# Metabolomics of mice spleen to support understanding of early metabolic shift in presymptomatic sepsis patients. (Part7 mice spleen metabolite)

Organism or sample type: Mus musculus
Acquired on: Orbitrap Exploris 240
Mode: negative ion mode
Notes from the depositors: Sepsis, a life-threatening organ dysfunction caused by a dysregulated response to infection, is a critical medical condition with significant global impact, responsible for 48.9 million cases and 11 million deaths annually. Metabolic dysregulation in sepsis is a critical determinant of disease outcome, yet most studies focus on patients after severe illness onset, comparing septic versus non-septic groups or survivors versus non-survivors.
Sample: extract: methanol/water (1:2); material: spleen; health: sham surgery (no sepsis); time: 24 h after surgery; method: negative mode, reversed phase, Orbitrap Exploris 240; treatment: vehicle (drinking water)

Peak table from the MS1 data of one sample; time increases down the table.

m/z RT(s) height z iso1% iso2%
381.139 285 2.3e5 - - -
330.052 285 2.1e5 - - -
372.225 285 2.0e5 - - -
235.120 285 2.0e5 - - -
345.128 285 1.9e5 - - -
321.031 285 1.8e5 - - -
427.060 285 1.8e5 1 21 -
392.092 285 1.7e5 1 20 20
320.023 285 1.6e5 - - -
303.123 285 1.5e5 - - -
267.146 285 1.5e5 - - -
340.199 285 1.5e5 - - -
348.008 285 1.4e5 - - -
347.104 285 1.1e5 - - -
337.980 285 9.7e4 - - -
333.060 285 9.5e4 - - -
374.062 285 8.5e4 - - -
417.032 285 7.8e4 - - -
359.993 285 6.7e4 - - -
316.152 285 6.5e4 - - -
444.045 285 6.3e4 - - -
434.016 285 5.4e4 - - -
373.956 285 5.1e4 - - -
125.873 286 2.6e5 - - -
379.006 286 6.6e4 - - -
136.910 286 2.4e5 - - -
603.338 286 1.9e5 - - -
155.874 286 1.7e5 - - -
157.872 286 1.2e5 - - -
134.988 286 8.7e4 - - -
149.887 286 5.7e4 - - -
346.056 286 5.6e4 - - -
134.865 287 2.4e5 - - -
126.881 287 2.0e5 - - -
170.871 287 1.8e5 - - -
183.848 287 1.1e5 - - -
485.237 287 9.3e4 - - -
511.793 287 7.8e4 - - -
189.858 287 7.3e4 - - -
497.177 287 6.8e4 - - -
153.900 287 5.6e4 - - -
240.855 287 5.5e4 - - -
301.131 287 2.8e5 1 26 -
251.053 287 2.0e5 - - -
375.918 287 1.4e5 1 11 69
274.141 287 1.4e5 - - -
339.941 287 1.3e5 - - -
349.970 287 1.0e5 - - -
349.868 287 8.2e4 - - -
494.790 287 5.6e4 1 28 -
542.301 288 1.1e5 - - -
318.167 288 8.1e4 - - -
420.974 288 7.6e4 - - -
288.120 289 1.3e5 - - -
346.162 289 9.4e4 1 16 -
374.993 289 9.1e4 - - -
385.021 289 7.6e4 - - -
364.964 289 5.3e4 - - -
244.130 289 1.6e5 1 13 -
831.422 289 1.1e5 - - -
286.188 289 9.0e4 - - -
373.209 289 6.8e4 - - -
345.178 289 6.4e4 - - -
886.466 290 3.3e5 2 76 -
132.868 290 3.1e5 - - -
229.874 290 2.1e5 - - -
219.845 290 1.4e5 - - -
187.861 290 1.2e5 - - -
338.859 290 6.9e4 - - -
223.902 290 6.0e4 - - -
161.850 290 5.4e4 - - -
219.863 290 5.4e4 - - -
197.808 290 5.3e4 - - -
238.875 290 5.2e4 - - -
170.833 290 5.1e4 - - -
125.873 291 4.2e5 1 3 60
382.173 291 2.9e5 1 20 -
207.837 291 1.4e5 - - -
205.840 291 1.2e5 - - -
257.914 291 9.5e4 - - -
199.899 291 8.0e4 - - -
133.907 291 5.4e4 - - -
303.913 291 5.2e4 - - -
231.099 292 3.6e5 1 11 -
277.086 292 3.4e5 1 12 -
628.270 292 1.1e5 - - -
199.072 292 9.4e4 - - -
599.389 292 7.9e4 - - -
414.247 292 6.1e4 - - -
258.146 292 1.9e5 1 11 -
515.146 292 8.7e4 - - -
730.365 293 3.8e5 1 34 -
343.199 293 1.4e5 - - -
393.040 293 1.4e5 - - -
888.445 293 1.3e5 - - -
429.017 293 1.2e5 - - -
418.144 293 1.0e5 - - -
403.068 293 7.4e4 - - -
431.014 293 5.7e4 - - -
227.894 294 3.0e5 - - -
137.899 294 2.4e5 - - -
197.902 294 1.6e5 - - -
307.856 294 1.2e5 - - -
302.172 294 1.1e5 - - -
221.842 294 1.0e5 - - -
248.887 294 8.5e4 - - -
231.871 294 7.8e4 - - -
123.902 294 7.6e4 - - -
315.167 294 7.4e4 - - -
193.877 294 6.2e4 - - -
197.890 294 6.1e4 - - -
217.866 294 2.9e5 - - -
601.248 294 2.0e5 1 29 -
329.183 294 1.4e5 - - -
172.868 294 1.3e5 - - -
211.918 294 1.1e5 - - -
185.845 294 8.2e4 - - -
163.847 294 5.5e4 - - -
153.913 294 5.4e4 - - -
257.819 294 5.3e4 - - -
637.343 295 3.3e5 1 33 -
357.226 295 1.8e5 - - -
182.897 295 7.1e4 - - -
315.204 295 2.3e5 1 17 -
358.047 295 2.1e5 - - -
348.018 295 1.4e5 - - -
568.139 295 1.2e5 - - -
800.441 295 1.0e5 2 110 -
823.444 295 1.0e5 2 81 -
333.963 295 8.9e4 - - -
773.455 295 7.5e4 - - -
359.055 295 7.2e4 - - -
323.934 295 5.1e4 - - -
227.067 296 4.1e5 - - -
371.990 296 3.8e5 1 15 -
263.044 296 2.6e5 - - -
361.961 296 2.3e5 - - -
239.903 296 2.2e5 - - -
487.234 296 2.0e5 2 49 -
466.279 296 1.9e5 - - -
273.073 296 1.9e5 - - -
351.932 296 1.1e5 - - -
815.930 296 9.6e4 - - -
265.041 296 8.6e4 - - -
363.958 296 8.1e4 - - -
290.063 296 7.8e4 - - -
301.152 296 7.5e4 - - -
353.929 296 7.1e4 - - -
518.249 297 4.2e5 1 23 -
396.026 297 3.9e5 1 16 -
385.998 297 2.6e5 - - -
357.251 297 2.5e5 - - -
523.250 297 1.8e5 - - -
409.257 297 1.7e5 - - -
455.262 297 1.5e5 - - -
445.234 297 1.4e5 - - -
375.969 297 1.4e5 - - -
516.268 297 1.3e5 - - -
472.253 297 1.1e5 - - -
639.305 297 1.1e5 - - -
680.246 297 9.1e4 - - -
377.966 297 7.4e4 - - -
207.976 297 5.4e4 - - -
336.859 297 2.3e5 - - -
128.878 297 1.4e5 - - -
359.157 297 8.1e4 - - -
247.963 297 6.8e4 - - -
180.900 298 2.1e5 - - -
420.225 298 2.0e5 - - -
718.425 298 1.2e5 2 95 -
326.830 298 9.6e4 - - -
237.933 298 7.0e4 - - -
258.916 298 6.2e4 - - -
167.928 298 6.2e4 - - -
723.932 299 2.7e5 2 88 -
695.421 299 2.2e5 2 79 -
766.386 299 1.4e5 - - -
908.460 299 6.6e4 2 102 -
366.215 299 6.0e4 - - -
371.982 299 3.0e5 - - -
337.012 299 2.5e5 - - -
326.984 299 2.5e5 - - -
361.953 299 2.3e5 - - -
351.081 299 1.5e5 - - -
363.950 299 1.2e5 - - -
383.114 299 1.1e5 - - -
251.053 299 9.9e4 - - -
373.978 299 8.9e4 - - -
372.139 299 8.6e4 - - -
378.016 299 6.2e4 - - -
259.070 299 6.2e4 - - -
353.057 299 6.0e4 - - -
304.152 299 5.7e4 - - -
415.231 299 5.6e4 - - -
334.081 300 3.3e5 - - -
258.146 300 3.2e5 - - -
325.989 300 2.7e5 - - -
327.986 300 1.8e5 - - -
524.284 300 1.6e5 - - -
434.085 300 1.3e5 - - -
301.050 300 1.1e5 - - -
291.021 300 9.6e4 - - -
431.182 300 8.1e4 - - -
288.156 300 7.9e4 - - -
326.997 300 7.3e4 - - -
317.094 300 5.3e4 - - -
305.075 300 5.1e4 - - -
244.130 301 4.2e5 1 10 -
280.107 301 2.4e5 - - -
338.015 301 2.1e5 - - -
300.042 301 1.5e5 - - -
419.009 301 1.4e5 - - -
374.011 301 1.2e5 - - -
290.013 301 9.0e4 - - -
409.988 301 8.2e4 - - -
496.241 301 6.6e4 - - -
344.051 301 5.7e4 - - -
408.980 301 5.5e4 - - -
439.195 301 3.7e5 - - -
324.168 301 3.4e5 1 15 -
386.113 301 1.5e5 1 17 -
245.097 301 1.3e5 - - -
358.123 301 9.5e4 - - -
429.127 301 5.4e4 - - -
400.182 301 5.1e4 - - -
385.257 302 1.3e5 - - -
345.214 302 1.1e5 - - -
358.047 302 8.3e4 - - -
205.035 303 1.4e5 - - -
420.098 303 5.5e4 - - -
469.206 303 5.3e4 - - -
571.131 303 2.8e5 - - -
589.073 303 2.3e5 1 33 -
557.137 303 1.9e5 - - -
335.061 303 1.7e5 1 17 -
326.057 303 1.6e5 - - -
135.032 303 1.6e5 - - -
635.080 303 1.6e5 - - -
649.148 303 1.6e5 - - -
588.066 303 1.3e5 - - -
113.989 303 1.3e5 - - -
366.998 303 1.1e5 - - -
383.043 303 7.6e4 - - -
431.064 303 7.5e4 - - -
657.061 303 6.7e4 - - -
735.004 303 6.6e4 - - -
397.031 303 6.2e4 - - -
408.002 303 6.1e4 - - -
387.225 303 5.9e4 - - -
625.049 303 5.9e4 - - -
505.171 303 5.4e4 - - -
360.071 304 1.4e5 - - -
512.929 304 8.3e4 - - -
427.915 304 6.1e4 - - -
434.986 304 5.1e4 - - -
401.967 305 2.5e5 1 30 24
851.512 305 7.1e4 - - -
429.913 305 6.4e4 - - -
272.162 305 4.2e5 1 12 -
943.979 305 1.5e5 2 80 -
400.257 305 1.3e5 1 23 -
386.154 305 9.6e4 - - -
679.080 305 8.9e4 - - -
301.152 305 5.2e4 - - -
227.894 306 2.0e5 - - -
357.251 306 1.6e5 - - -
127.870 306 1.5e5 - - -
197.902 306 9.8e4 - - -
415.231 306 9.1e4 1 25 -
345.178 306 7.1e4 - - -
123.902 306 6.2e4 - - -
237.934 306 5.2e4 - - -
396.077 307 3.8e5 - - -
486.221 307 1.5e5 - - -
345.080 307 1.5e5 - - -
313.971 307 1.2e5 - - -
427.007 307 1.2e5 - - -
324.168 307 1.0e5 - - -
406.949 307 9.6e4 - - -
318.061 307 8.2e4 - - -
382.010 307 8.0e4 - - -
408.946 307 5.8e4 - - -
332.031 307 2.7e5 - - -
322.003 307 2.1e5 1 14 -
311.974 307 1.6e5 - - -
190.018 307 1.2e5 - - -
329.183 307 9.0e4 - - -
103.040 307 7.3e4 - - -
432.124 307 6.6e4 - - -
286.026 307 6.0e4 - - -
287.034 307 6.0e4 - - -
515.130 307 5.9e4 - - -
502.174 308 3.9e5 - - -
327.986 308 3.4e5 - - -
300.042 308 2.2e5 - - -
291.021 308 1.8e5 - - -
301.050 308 1.7e5 - - -
554.222 308 1.4e5 1 30 -
326.998 308 1.4e5 - - -
290.013 308 1.3e5 - - -
456.168 308 1.2e5 - - -
328.995 308 1.0e5 - - -
317.094 308 9.9e4 - - -
414.034 308 8.6e4 - - -
344.052 308 8.4e4 - - -
404.005 308 7.4e4 - - -
334.023 308 7.0e4 - - -
599.814 308 6.6e4 2 56 -
348.995 308 6.6e4 - - -
293.018 308 6.5e4 - - -
269.112 308 5.9e4 - - -
359.230 308 5.5e4 - - -
237.088 309 4.1e5 1 12 -
137.899 309 1.6e5 - - -
423.037 309 1.3e5 - - -
385.257 309 1.3e5 - - -
332.146 309 9.6e4 - - -
378.040 309 8.9e4 - - -
309.113 309 7.9e4 - - -
483.221 309 6.4e4 - - -
730.939 309 5.3e4 - - -
294.110 309 4.2e5 - - -
125.873 309 2.4e5 - - -
376.066 309 2.2e5 - - -
217.866 309 1.9e5 - - -
229.874 309 1.9e5 - - -
221.843 309 8.0e4 - - -
402.980 309 7.1e4 - - -
207.837 309 7.0e4 - - -
352.115 309 6.2e4 - - -
366.215 309 5.1e4 - - -
404.977 309 5.1e4 - - -
465.211 310 1.1e5 1 22 -
303.084 310 7.3e4 - - -
273.065 310 5.9e4 - - -
212.104 311 2.8e5 1 10 -
411.920 311 2.2e5 - - -
337.137 311 2.0e5 - - -
419.064 311 8.7e4 - - -
387.189 311 6.7e4 - - -
365.071 311 4.3e5 1 9 -
385.972 311 4.2e5 1 16 30
375.944 311 4.0e5 1 14 66
413.917 311 2.2e5 - - -
287.055 311 1.9e5 - - -
319.066 311 1.9e5 - - -
320.147 311 1.4e5 - - -
256.955 311 1.2e5 - - -
288.157 311 1.2e5 - - -
343.199 311 1.0e5 - - -
367.048 311 9.6e4 - - -
252.076 311 9.2e4 - - -
399.008 311 8.0e4 - - -
242.115 311 7.3e4 - - -
415.914 311 6.5e4 - - -
289.052 311 6.1e4 - - -
496.934 311 5.6e4 - - -
315.167 311 5.4e4 - - -
314.074 311 5.2e4 - - -
398.950 311 5.2e4 - - -
857.955 312 1.3e5 - - -
255.822 312 5.1e4 - - -
522.269 313 7.7e4 - - -
553.238 313 1.8e5 1 31 -
459.997 313 1.3e5 - - -
382.055 313 5.3e4 - - -
329.220 314 4.2e5 1 19 -
324.097 314 3.7e5 - - -
308.125 314 3.4e5 - - -
286.026 314 2.3e5 - - -
287.034 314 2.0e5 - - -
288.120 314 2.0e5 - - -
351.116 314 1.7e5 - - -
275.997 314 1.6e5 - - -
277.005 314 1.6e5 - - -
326.094 314 1.1e5 - - -
330.036 314 8.3e4 - - -
389.990 314 8.1e4 - - -
315.968 314 8.0e4 - - -
143.119 314 7.9e4 - - -
334.980 314 7.0e4 - - -
400.019 314 6.7e4 - - -
309.979 314 5.7e4 - - -
289.034 314 5.3e4 - - -
454.206 315 4.0e5 - - -
742.320 315 8.9e4 - - -
371.071 315 7.6e4 - - -
255.096 315 7.6e4 - - -
355.235 315 7.2e4 - - -
302.066 315 4.3e5 - - -
411.012 315 3.6e5 - - -
329.085 315 2.8e5 - - -
334.077 315 1.8e5 - - -
343.199 315 1.6e5 - - -
366.014 315 1.3e5 - - -
304.063 315 1.2e5 - - -
401.991 315 1.0e5 - - -
449.215 315 9.9e4 - - -
511.945 315 7.3e4 - - -
480.007 315 5.9e4 - - -
